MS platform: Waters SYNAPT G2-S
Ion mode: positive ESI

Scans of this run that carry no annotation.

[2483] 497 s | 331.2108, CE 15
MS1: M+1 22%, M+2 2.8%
m/z | int %
54.982 | 2
61.051 | 2
128.866 | 1
158.863 | 1
206.987 | 2
210.991 | 1
217.931 | 1
232.825 | 1
249.816 | 1
255.029 | 1
257.190 | 2
290.858 | 2
329.327 | 1
331.211 | 100

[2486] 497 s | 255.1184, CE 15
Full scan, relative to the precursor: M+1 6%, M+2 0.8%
m/z | int %
130.916 | 30
157.888 | 94
170.920 | 46
177.790 | 44
199.892 | 100
212.874 | 78
213.088 | 54
239.090 | 86
255.119 | 88

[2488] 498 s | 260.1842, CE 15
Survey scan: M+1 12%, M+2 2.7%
m/z | int %
91.049 | 45
122.891 | 26
144.915 | 27
151.923 | 54
158.992 | 40
179.114 | 29
186.932 | 39
192.850 | 52
201.887 | 48
203.791 | 100
238.983 | 32
243.241 | 28
244.091 | 38
260.182 | 53

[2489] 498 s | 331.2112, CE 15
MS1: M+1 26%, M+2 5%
m/z | int %
102.978 | 18
113.938 | 5
140.907 | 4
158.949 | 6
161.050 | 4
164.870 | 7
215.125 | 4
232.827 | 8
283.041 | 4
285.864 | 11
295.121 | 6
316.191 | 4
317.208 | 6
331.212 | 100

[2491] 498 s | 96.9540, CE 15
m/z | int %
63.747 | 66
80.147 | 52
80.302 | 100
83.191 | 76
88.883 | 72

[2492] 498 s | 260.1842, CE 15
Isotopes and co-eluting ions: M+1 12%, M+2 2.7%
m/z | int %
85.019 | 27
91.047 | 55
96.988 | 47
133.905 | 28
147.073 | 28
158.069 | 42
162.992 | 42
174.051 | 28
174.151 | 31
184.852 | 44
201.108 | 64
204.140 | 100
211.955 | 34
229.147 | 23

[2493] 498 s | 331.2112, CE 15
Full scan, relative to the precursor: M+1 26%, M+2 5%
m/z | int %
128.867 | 5
147.991 | 4
149.901 | 3
158.860 | 3
203.888 | 3
209.873 | 4
214.908 | 5
216.823 | 3
231.833 | 3
232.822 | 6
244.931 | 6
254.862 | 5
277.848 | 3
331.212 | 100

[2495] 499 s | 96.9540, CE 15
m/z | int %
50.435 | 38
55.507 | 41
59.318 | 100
62.942 | 51

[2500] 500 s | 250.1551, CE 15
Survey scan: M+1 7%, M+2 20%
m/z | int %
99.075 | 42
101.053 | 19
110.946 | 35
132.897 | 100
147.906 | 35
149.899 | 36
168.912 | 24
171.097 | 18
176.996 | 45
191.082 | 94
192.079 | 96
193.076 | 65
208.986 | 23
211.057 | 60

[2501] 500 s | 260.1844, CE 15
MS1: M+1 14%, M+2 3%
m/z | int %
85.020 | 100
98.087 | 21
103.030 | 13
129.070 | 29
144.933 | 22
149.864 | 23
151.916 | 26
161.990 | 16
204.756 | 36
205.027 | 28
218.208 | 23
219.058 | 19
228.946 | 17
232.093 | 12

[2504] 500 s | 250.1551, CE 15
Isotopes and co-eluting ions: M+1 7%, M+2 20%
m/z | int %
99.074 | 13
119.079 | 27
133.905 | 7
137.986 | 9
140.904 | 11
151.896 | 12
166.916 | 7
169.908 | 18
186.905 | 14
190.929 | 24
191.082 | 100
191.941 | 11
194.179 | 14
250.157 | 7

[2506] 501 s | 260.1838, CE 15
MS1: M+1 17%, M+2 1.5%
m/z | int %
81.983 | 21
85.020 | 48
85.083 | 42
86.028 | 36
107.069 | 21
119.991 | 25
129.118 | 47
135.952 | 22
137.948 | 39
156.182 | 20
157.093 | 100
167.946 | 29
188.210 | 31
240.196 | 20
